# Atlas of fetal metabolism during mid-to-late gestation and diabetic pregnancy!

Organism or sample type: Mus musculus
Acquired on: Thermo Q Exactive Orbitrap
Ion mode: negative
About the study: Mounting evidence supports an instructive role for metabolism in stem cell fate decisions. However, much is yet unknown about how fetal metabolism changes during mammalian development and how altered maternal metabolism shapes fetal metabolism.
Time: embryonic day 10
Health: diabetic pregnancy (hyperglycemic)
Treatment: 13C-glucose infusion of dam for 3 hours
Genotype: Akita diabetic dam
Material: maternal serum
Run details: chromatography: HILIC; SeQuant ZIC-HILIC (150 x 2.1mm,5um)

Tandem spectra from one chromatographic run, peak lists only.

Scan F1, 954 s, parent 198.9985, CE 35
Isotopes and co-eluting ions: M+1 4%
strong (>30%): 128.995
medium (5-30%): 58.992 68.994 146.986 154.958
weak (<5%): 78.957

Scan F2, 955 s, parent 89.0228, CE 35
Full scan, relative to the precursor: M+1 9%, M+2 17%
strong (>30%): 89.023
weak (<5%): 51.942 62.969 71.012 73.010 87.007

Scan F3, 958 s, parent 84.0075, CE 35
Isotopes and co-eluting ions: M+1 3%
strong (>30%): 50.241 51.299 54.264 58.029 79.004

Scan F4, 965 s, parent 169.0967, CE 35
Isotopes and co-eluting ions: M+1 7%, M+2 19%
strong (>30%): 169.097
medium (5-30%): 62.962 71.012 125.095 140.069 142.122 142.932 154.149
weak (<5%): 59.974 66.943

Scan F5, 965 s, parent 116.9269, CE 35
strong (>30%): 60.992 72.968 116.927
medium (5-30%): 73.028 99.924
weak (<5%): 51.972 59.012

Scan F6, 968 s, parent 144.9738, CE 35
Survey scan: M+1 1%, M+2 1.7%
strong (>30%): 56.994
medium (5-30%): 60.992 100.984
weak (<5%): 99.041

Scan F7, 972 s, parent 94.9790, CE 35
strong (>30%): 76.968 94.979

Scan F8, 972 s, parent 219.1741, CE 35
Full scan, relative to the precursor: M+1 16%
strong (>30%): 219.174
weak (<5%): 219.089 219.140 219.150 219.219 219.246 219.270

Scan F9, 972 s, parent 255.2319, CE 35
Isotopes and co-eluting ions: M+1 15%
strong (>30%): 255.232
weak (<5%): 128.914

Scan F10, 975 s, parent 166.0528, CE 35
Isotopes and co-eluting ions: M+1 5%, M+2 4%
strong (>30%): 60.992 122.966 140.976 166.053
medium (5-30%): 56.994 68.994 79.956
weak (<5%): 80.964 96.987 114.963

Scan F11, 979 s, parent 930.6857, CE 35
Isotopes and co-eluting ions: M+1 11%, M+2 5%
strong (>30%): 612.798 718.758 824.720
medium (5-30%): 166.052 188.937 198.143 261.306 338.062 400.869 646.653

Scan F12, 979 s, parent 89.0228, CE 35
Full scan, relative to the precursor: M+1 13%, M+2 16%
strong (>30%): 89.023
weak (<5%): 57.964 71.012 73.010

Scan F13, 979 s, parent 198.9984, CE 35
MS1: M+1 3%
strong (>30%): 128.995
medium (5-30%): 58.992 68.994 146.986

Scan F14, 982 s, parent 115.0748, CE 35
strong (>30%): 71.012 115.075
medium (5-30%): 56.994 59.012 59.984 68.994 71.049 94.940

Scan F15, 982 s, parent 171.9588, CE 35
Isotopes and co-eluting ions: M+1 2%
strong (>30%): 65.995 154.946 154.959
medium (5-30%): 111.080

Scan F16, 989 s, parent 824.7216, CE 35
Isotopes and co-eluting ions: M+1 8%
strong (>30%): 188.938 400.865 612.792 718.758
medium (5-30%): 81.890 166.069 273.711 310.214 400.798 506.831 517.902

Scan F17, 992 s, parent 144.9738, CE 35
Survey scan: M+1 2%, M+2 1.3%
strong (>30%): 56.994
medium (5-30%): 60.992 100.984

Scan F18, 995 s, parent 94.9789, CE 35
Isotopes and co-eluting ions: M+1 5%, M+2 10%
strong (>30%): 76.968 94.979

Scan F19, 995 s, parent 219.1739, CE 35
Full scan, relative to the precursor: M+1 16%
strong (>30%): 219.174
weak (<5%): 219.094 219.140 219.218 219.267

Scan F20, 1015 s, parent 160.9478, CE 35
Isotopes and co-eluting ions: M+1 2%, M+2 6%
strong (>30%): 60.992 72.968
medium (5-30%): 116.958

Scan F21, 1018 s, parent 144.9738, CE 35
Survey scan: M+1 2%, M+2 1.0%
strong (>30%): 56.994
medium (5-30%): 60.992 100.984

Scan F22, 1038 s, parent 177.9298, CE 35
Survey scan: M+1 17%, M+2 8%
strong (>30%): 90.055 94.991 120.970 162.198 166.955

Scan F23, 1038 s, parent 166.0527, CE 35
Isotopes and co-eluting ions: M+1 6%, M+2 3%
strong (>30%): 68.994 79.956 166.053
medium (5-30%): 60.992 122.966 140.976
weak (<5%): 54.018 56.994 80.964 122.031 136.051 163.040

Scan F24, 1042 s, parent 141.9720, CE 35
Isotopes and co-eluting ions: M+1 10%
strong (>30%): 60.991 97.982
medium (5-30%): 74.966

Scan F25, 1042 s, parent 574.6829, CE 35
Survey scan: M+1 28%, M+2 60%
strong (>30%): 236.860
medium (5-30%): 60.992 374.772
weak (<5%): 72.968 116.958 127.997 136.832 236.836 236.885 348.193

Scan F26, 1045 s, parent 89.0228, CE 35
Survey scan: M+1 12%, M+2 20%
strong (>30%): 89.023
weak (<5%): 59.012 71.012 73.009

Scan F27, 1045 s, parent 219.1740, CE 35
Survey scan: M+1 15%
strong (>30%): 219.174
medium (5-30%): 60.992
weak (<5%): 72.968 116.958 156.912 174.922 200.902

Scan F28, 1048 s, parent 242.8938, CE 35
strong (>30%): 60.992 154.914
medium (5-30%): 60.065 172.925 183.798

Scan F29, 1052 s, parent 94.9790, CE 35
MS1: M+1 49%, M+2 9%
strong (>30%): 76.968 94.979

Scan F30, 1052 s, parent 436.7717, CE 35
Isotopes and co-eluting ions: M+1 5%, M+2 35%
strong (>30%): 236.860
weak (<5%): 72.968 254.871
